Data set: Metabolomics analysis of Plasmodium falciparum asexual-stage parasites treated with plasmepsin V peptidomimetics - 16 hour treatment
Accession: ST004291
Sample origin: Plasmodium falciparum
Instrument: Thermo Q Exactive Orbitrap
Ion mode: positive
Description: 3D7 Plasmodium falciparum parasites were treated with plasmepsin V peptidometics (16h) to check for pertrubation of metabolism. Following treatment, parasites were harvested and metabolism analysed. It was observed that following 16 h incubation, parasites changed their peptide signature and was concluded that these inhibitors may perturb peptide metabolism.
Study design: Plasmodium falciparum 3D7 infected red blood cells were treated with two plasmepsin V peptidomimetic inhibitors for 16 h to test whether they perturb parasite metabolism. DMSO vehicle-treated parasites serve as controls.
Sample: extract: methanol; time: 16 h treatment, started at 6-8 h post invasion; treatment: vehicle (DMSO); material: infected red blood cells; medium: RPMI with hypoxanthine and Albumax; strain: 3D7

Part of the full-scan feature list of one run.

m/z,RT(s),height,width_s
131.118,607,7.9e4,7
411.015,608,2.2e5,32
451.034,609,2.2e5,16
104.070,609,1.5e5,9
305.051,610,1.8e5,7
711.112,610,1.4e5,10
352.253,610,1.0e5,7
813.681,610,9.3e4,8
381.121,610,9.1e4,18
239.196,611,3.9e5,17
227.677,611,2.2e5,9
724.959,611,7.2e4,14
302.113,612,2.9e5,10
390.129,613,2.8e5,7
195.102,613,2.7e5,13
221.093,613,2.7e5,15
413.287,613,2.7e5,3
535.015,614,1.8e5,6
236.073,614,1.8e5,15
152.031,614,1.7e5,8
324.064,614,8.8e4,26
249.184,614,3.1e5,167
85.028,614,2.4e5,6
473.016,614,2.4e5,6
192.138,614,2.3e5,6
216.058,615,2.7e5,13
436.145,615,2.1e5,8
204.155,617,3.1e5,5
204.086,617,2.7e5,5
88.075,619,3.6e5,9
340.237,621,1.9e5,7
510.678,624,4.3e5,4
277.061,624,2.1e5,8
261.059,625,4.0e5,18
477.073,626,4.4e5,5
285.065,626,3.0e5,14
292.132,626,2.5e5,8
673.190,626,2.6e5,6
113.107,629,3.4e5,20
263.095,629,1.9e5,8
108.376,630,4.6e5,9
749.775,630,3.2e5,14
212.105,630,2.7e5,8
108.372,632,1.9e5,7
878.313,634,4.2e5,8
465.273,636,4.5e5,13
243.105,636,2.7e5,12
261.143,636,2.5e5,7
476.928,636,2.1e5,7
342.168,636,4.0e5,11
299.138,639,4.0e5,5
285.166,639,3.2e5,7
277.061,640,4.1e5,7
285.065,640,2.9e5,6
627.132,640,2.7e5,9
118.070,641,3.4e5,11
261.059,641,2.6e5,6
302.113,641,2.5e5,6
389.033,642,4.2e5,7
681.515,642,3.4e5,17
120.090,643,3.7e5,11
119.083,643,3.2e5,13
702.494,643,3.1e5,7
130.050,644,6.2e4,12
140.068,645,2.6e5,12
702.978,645,6.7e4,5
696.536,646,3.3e5,157
235.165,646,3.0e5,10
137.046,646,2.4e5,28
87.099,646,1.9e5,4
134.106,646,9.2e4,12
234.133,647,2.5e5,213
411.015,647,1.0e5,5
239.014,647,8.5e4,7
216.058,648,3.0e5,12
118.098,648,2.9e5,14
343.189,649,2.5e5,12
118.121,649,2.2e5,9
148.060,649,2.2e5,9
697.538,649,1.6e5,28
472.376,649,9.1e4,13
186.123,649,9.1e4,5
118.054,649,2.3e5,11
331.755,649,1.3e5,33
387.993,649,1.3e5,8
130.159,649,9.3e4,24
815.697,649,8.7e4,9
616.175,649,8.6e4,19
268.190,650,1.7e5,205
263.196,650,1.5e5,6
176.066,650,1.4e5,9
260.124,650,1.4e5,11
227.113,650,1.3e5,18
245.186,650,1.3e5,48
236.073,650,9.0e4,9
413.789,650,8.3e4,9
297.144,650,8.2e4,9
322.022,650,7.6e4,7
222.112,650,7.3e4,17
132.121,650,5.4e4,8
362.741,650,4.1e4,8
159.149,651,2.9e5,16
132.118,651,1.1e5,11
184.072,651,9.2e4,12
139.050,651,8.3e4,10
813.681,651,7.7e4,19
236.180,651,6.8e4,4
427.986,651,6.7e4,4
511.994,651,6.0e4,6
132.142,651,5.7e4,11
276.101,652,2.4e5,12
132.113,652,1.9e5,8
179.106,652,1.6e5,12
132.093,652,1.1e5,9
132.088,652,1.0e5,4
340.302,652,1.0e5,72
133.099,652,9.5e4,9
212.068,652,9.1e4,19
300.204,652,8.2e4,22
212.127,652,8.0e4,5
493.958,652,7.1e4,9
171.113,653,3.4e5,189
166.050,653,3.3e5,139
349.264,653,2.6e5,53
132.083,653,1.3e5,7
251.164,653,8.1e4,12
595.977,653,7.3e4,11
159.027,653,6.3e4,6
384.187,654,1.7e5,15
194.084,654,1.1e5,40
393.311,654,4.9e4,9
417.419,654,4.5e4,6
464.333,654,4.4e4,14
214.082,655,1.3e5,16
698.392,655,7.4e4,7
285.241,655,5.4e4,5
425.859,656,5.9e4,6
284.221,656,5.2e4,20
709.382,656,4.3e4,9
614.412,656,4.3e4,10
173.042,657,1.3e5,14
318.166,657,1.1e5,14
253.923,657,5.7e4,9
307.095,657,5.5e4,9
161.096,658,1.1e5,19
747.827,658,7.1e4,5
156.077,658,6.6e4,18
88.076,658,6.2e4,9
383.217,658,6.1e4,13
359.887,658,4.7e4,12
393.863,658,4.5e4,8
212.177,658,4.0e4,21
133.100,658,3.7e4,9
289.158,659,1.4e5,16
695.839,659,7.8e4,5
579.864,659,6.5e4,16
177.091,659,6.3e4,6
663.846,659,5.9e4,10
340.203,659,4.4e4,10
549.862,660,4.7e4,13
319.895,661,6.8e4,10
527.879,661,4.6e4,10
705.836,662,9.2e4,14
926.783,662,6.4e4,10
685.828,662,6.0e4,15
184.064,662,5.9e4,7
727.818,662,4.9e4,13
206.139,662,3.9e4,21
842.799,663,8.8e4,4
413.859,663,7.9e4,13
247.166,663,7.7e4,65
789.818,663,7.0e4,10
130.966,663,5.6e4,6
342.264,663,5.5e4,5
199.169,663,5.1e4,13
157.060,663,5.1e4,13
822.791,663,4.8e4,11
717.825,663,4.5e4,14
299.712,663,4.0e4,5
675.335,663,3.9e4,8
185.042,663,3.8e4,11
610.863,664,1.3e5,58
621.855,664,1.1e5,12
674.836,664,9.6e4,11
212.935,664,6.9e4,12
176.128,664,5.6e4,6
239.126,664,5.1e4,12
814.684,664,4.9e4,3
205.068,664,4.0e4,9
373.233,665,1.0e5,69
654.827,665,7.7e4,12
537.873,665,5.2e4,10
249.205,665,4.7e4,21
247.092,665,4.6e4,6
946.790,665,4.4e4,13
221.092,666,5.3e4,18
769.809,666,4.7e4,6
217.180,666,4.4e4,6
152.062,667,6.2e4,13
340.328,667,5.7e4,16
1052.754,667,4.7e4,6
235.092,667,4.1e4,18
174.112,668,9.3e4,17
747.829,668,8.1e4,9
462.850,668,5.2e4,13
601.847,668,4.9e4,11
802.345,668,4.9e4,8
426.399,668,4.5e4,8
349.766,669,9.6e4,13
718.360,669,5.8e4,4
296.051,669,4.7e4,7
150.038,669,3.9e4,10
665.380,670,5.2e4,7
387.247,670,4.7e4,6
172.040,671,4.0e5,15
230.247,671,3.5e5,51
162.112,671,3.4e5,17
296.918,671,2.9e5,71
400.243,671,1.1e5,34
194.022,671,9.9e4,14
357.282,671,7.0e4,12
102.055,671,5.9e4,13
190.107,671,5.0e4,7
383.968,671,4.5e4,12
177.055,671,4.4e4,16
138.055,672,3.2e5,15
250.118,672,1.1e5,58
299.986,672,8.6e4,14
88.076,672,7.6e4,13
250.188,672,6.1e4,9
442.900,672,5.8e4,32
623.388,672,5.7e4,7
613.931,672,5.1e4,10
361.145,672,5.0e4,8
445.942,672,3.9e4,10
234.014,673,9.9e4,16
150.079,673,8.8e4,5
452.358,673,5.2e4,10
405.950,674,9.2e4,10
212.056,674,7.4e4,9
150.035,674,6.4e4,6
339.978,674,4.9e4,17
526.373,674,4.6e4,6
231.185,674,4.3e4,8
146.980,675,1.2e5,107
249.061,675,6.1e4,14
144.080,675,4.6e4,9
190.133,675,4.5e4,13
259.140,677,5.6e4,9
243.053,677,3.7e4,16
227.079,678,2.9e5,18
173.042,678,5.6e4,10
127.072,678,5.1e4,4
194.048,678,4.7e4,8
166.975,678,4.3e4,10
738.810,678,6.6e4,33
277.089,678,6.2e4,14
155.054,678,5.5e4,9
170.117,678,5.4e4,8
727.818,678,5.2e4,11
280.162,678,4.6e4,14
384.186,678,4.4e4,9
234.096,680,3.2e5,18
256.079,680,7.9e4,15
831.809,680,6.1e4,19
381.121,680,4.5e4,22
130.050,680,4.4e4,9
873.799,681,5.6e4,13
133.072,681,5.5e4,13
212.015,681,3.9e4,12
347.124,681,3.8e4,17
405.198,682,3.9e4,6
486.867,683,1.0e5,58
778.828,683,9.5e4,33
122.081,683,6.8e4,26
231.251,683,5.6e4,7
148.039,683,5.5e4,11
299.712,683,4.4e4,19
172.097,683,4.4e4,7
85.064,683,4.3e4,40
175.071,683,3.8e4,11
716.828,684,1.9e5,35
358.917,684,1.0e5,70
424.864,684,8.5e4,34
486.836,684,7.0e4,15
212.061,684,6.5e4,12
946.791,684,5.9e4,21
212.134,684,5.9e4,11
340.338,684,4.4e4,11
526.883,685,2.2e5,65
446.845,685,2.0e5,57
252.928,685,1.2e5,63
570.847,685,9.2e4,43
1010.764,685,6.1e4,15
506.873,685,5.1e4,10
340.326,685,5.1e4,6
462.850,685,3.8e4,10
205.118,686,4.3e5,16
884.792,686,1.5e5,34
579.864,686,8.6e4,13
758.819,686,7.6e4,20
212.175,686,4.7e4,4
236.180,686,4.0e4,19
800.810,687,1.7e5,51
590.855,687,7.8e4,6
822.793,687,5.4e4,5
915.793,687,4.8e4,7
340.881,688,3.1e5,65
654.828,688,1.1e5,28
621.855,688,8.8e4,42
530.829,688,4.2e4,25
274.910,689,3.3e5,67
705.836,689,7.7e4,12
926.785,689,6.3e4,15
342.265,689,5.7e4,8
163.133,689,4.0e4,9
464.882,690,1.5e5,58
552.811,690,9.8e4,40
413.860,690,9.4e4,24
1052.754,690,6.1e4,15
537.873,690,5.8e4,9
526.373,690,4.6e4,8
218.121,691,2.5e5,19
548.865,691,1.7e5,56
127.050,691,1.1e5,17
658.774,691,6.0e4,9
592.801,691,6.0e4,14
508.846,691,6.0e4,20
906.773,691,4.7e4,9
286.114,691,4.5e4,15
246.092,692,2.1e5,21
374.857,692,6.6e4,22
358.892,692,5.4e4,32
340.191,692,5.2e4,17
168.946,693,4.2e5,81
318.899,693,2.6e5,63
632.847,693,2.0e5,55
402.882,693,1.5e5,60
694.846,693,1.2e5,58
663.847,693,7.6e4,9
215.138,693,3.8e4,12
380.900,694,1.9e5,67
393.863,694,6.0e4,13
559.856,694,4.6e4,12
217.107,695,4.4e5,624
154.134,695,2.8e5,13
95.060,695,6.4e4,16
294.206,695,4.1e4,14
968.774,696,8.7e4,23
676.809,696,5.9e4,12
88.075,696,5.1e4,21
231.185,696,4.0e4,9
144.982,697,2.4e5,176
212.128,697,1.2e5,17
160.133,697,1.0e5,13
862.809,697,6.3e4,23
230.139,697,5.9e4,10
380.874,698,1.9e5,62
220.105,698,9.6e4,17
643.838,698,7.6e4,6
274.935,698,6.6e4,10
225.116,698,5.2e4,9
349.135,698,5.1e4,9
1136.738,698,4.3e4,7
145.047,700,4.7e4,4
705.838,701,9.5e4,5
144.065,701,8.0e4,29
173.081,701,6.3e4,17
183.065,701,3.7e4,29
191.102,702,2.5e5,16
223.096,702,1.5e5,199
112.087,702,5.4e4,5
212.175,702,4.7e4,11
168.065,703,1.1e5,32
212.060,703,1.1e5,4
304.601,703,8.2e4,17
456.351,703,7.1e4,31
340.190,703,6.7e4,12
261.087,704,8.6e4,6
240.109,704,8.3e4,4
230.113,704,5.6e4,12
213.123,705,6.2e4,11
187.079,706,6.4e4,24
352.116,706,4.8e4,8
163.075,707,3.7e4,9
245.082,708,3.3e5,38
472.376,708,7.6e4,47
362.085,708,5.8e4,11
199.169,708,4.9e4,10
144.102,709,1.4e5,13
251.164,709,5.4e4,17
165.054,709,3.9e4,8
381.122,709,3.6e4,6
465.168,710,2.1e5,29
212.134,710,6.9e4,10
340.203,710,4.3e4,13
212.055,712,7.8e4,6
88.075,712,5.8e4,17
217.068,712,3.7e4,13
351.175,713,6.5e4,11
